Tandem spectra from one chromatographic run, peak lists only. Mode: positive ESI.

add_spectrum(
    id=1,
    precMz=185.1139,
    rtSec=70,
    ions=[(105.9806,82),(114.9845,178),(115.9747,50),(116.9093,87),(123.9919,418),(124.9895,173),(132.9229,76),(134.9196,470),(143.9926,54),(144.9875,999),(145.9914,98),(149.9457,108),(150.9524,80),(152.9283,130),(153.9904,57),(154.9919,153),(167.9542,111),(168.9618,122),(176.9720,77),(185.1114,77)]
)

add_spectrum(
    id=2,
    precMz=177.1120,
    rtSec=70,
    ions=[(97.9946,116),(98.9871,52),(101.0030,526),(107.0000,440),(107.9965,82),(108.9941,86),(116.0047,999),(117.0050,177),(118.0001,49),(125.0104,223),(126.0118,59),(134.9784,83),(136.9996,175),(137.9972,73),(146.0072,527),(147.0067,165),(150.9505,48)]
)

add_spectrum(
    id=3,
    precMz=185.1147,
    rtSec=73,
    ions=[(105.9816,134),(114.9868,147),(115.9764,61),(116.9091,144),(123.9912,339),(134.9194,165),(136.9148,55),(144.9874,999),(145.9856,221),(149.9484,111),(150.9503,141),(152.9282,80),(153.9921,95),(154.9900,99),(167.9510,103),(168.9608,136)]
)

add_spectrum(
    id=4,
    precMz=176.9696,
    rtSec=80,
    ions=[(97.9944,141),(101.0043,259),(106.9998,229),(116.0049,999),(117.0027,267),(118.0030,94),(125.0116,268),(126.0092,92),(137.0003,333),(140.0079,54),(146.0078,862),(147.0045,181),(148.0006,80)]
)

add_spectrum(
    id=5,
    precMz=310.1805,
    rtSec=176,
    ions=[(133.1059,36),(154.9426,45),(172.0957,29),(196.1105,122),(214.9874,34),(222.1279,59),(230.9665,45),(243.2119,28),(250.1589,882),(251.1618,289),(273.1887,31),(278.2124,29),(310.1796,999)]
)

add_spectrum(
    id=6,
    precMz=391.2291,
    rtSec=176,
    ions=[(97.0089,52),(105.0681,84),(111.0238,26),(115.0559,30),(129.0681,47),(131.0842,32),(133.0996,30),(139.0540,30),(140.0527,58),(145.0981,46),(152.0518,40),(163.1103,31),(169.1023,32),(170.1150,28),(260.1167,26),(263.1442,39),(344.2063,80),(358.2195,302),(360.1992,29),(376.2310,999),(377.2310,53),(391.2274,104)]
)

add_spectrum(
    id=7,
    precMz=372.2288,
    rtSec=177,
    ions=[(136.0288,121),(140.1066,121),(154.1197,85),(156.0996,105),(170.1167,148),(171.1492,519),(172.1486,135),(188.0527,999),(189.0544,206),(190.0698,95),(199.1436,186),(205.0798,298),(207.0967,67),(273.1610,145),(274.1667,66),(295.2010,68),(322.6984,95),(342.1659,69),(356.2180,323),(356.7241,128),(360.1695,93),(372.2294,148)]
)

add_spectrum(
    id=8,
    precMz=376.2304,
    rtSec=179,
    ions=[(120.0806,53),(124.0757,25),(138.0911,122),(154.1225,112),(156.1030,25),(170.1167,92),(171.1492,300),(172.1516,42),(173.0275,46),(185.1659,25),(186.1499,53),(188.0526,999),(189.0554,126),(190.0660,26),(199.1436,129),(205.0794,497),(206.0811,54),(280.1697,120),(309.2158,28),(363.2252,166),(363.7248,32),(374.2122,112)]
)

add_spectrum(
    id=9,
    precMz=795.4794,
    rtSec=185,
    ions=[(114.1278,583),(154.1243,96),(170.1174,127),(188.0532,362),(205.0798,358),(237.1474,51),(239.1536,45),(260.1621,64),(292.1874,119),(356.1776,54),(374.1799,67),(412.2802,49),(464.2363,58),(488.2947,78),(496.2632,143),(497.2516,36),(533.3633,35),(559.3267,86),(767.4883,190),(793.4637,999),(793.5790,70),(795.4801,956)]
)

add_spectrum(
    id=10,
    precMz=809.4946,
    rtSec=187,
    ions=[(376.2902,52),(412.2781,36),(807.4795,859),(809.4954,999)]
)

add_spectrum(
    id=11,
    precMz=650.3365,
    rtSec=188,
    ions=[(134.0970,118),(154.1179,86),(167.8203,56),(168.0998,125),(186.1146,111),(200.1283,597),(201.1323,54),(216.1021,114),(257.1847,132),(279.1700,235),(280.1748,49),(285.1801,999),(286.1824,336),(287.1898,67),(361.2161,40),(367.1583,59),(446.2641,472),(447.2620,74),(448.2724,104),(650.3360,229)]
)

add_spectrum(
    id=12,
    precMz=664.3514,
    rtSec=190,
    ions=[(101.0595,74),(134.0949,56),(158.1193,105),(168.0992,273),(186.1118,140),(214.1070,113),(214.1438,631),(215.1455,144),(216.1015,88),(216.1605,58),(271.2027,176),(293.1876,60),(299.1959,999),(300.2010,149),(301.2056,75),(460.2793,433),(460.3553,46),(461.2819,166),(661.3802,46),(664.3516,457)]
)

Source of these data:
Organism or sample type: Cyanobacteria
Mass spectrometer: maXis
Dataset: Cyanobacteria Plate 32 33 34
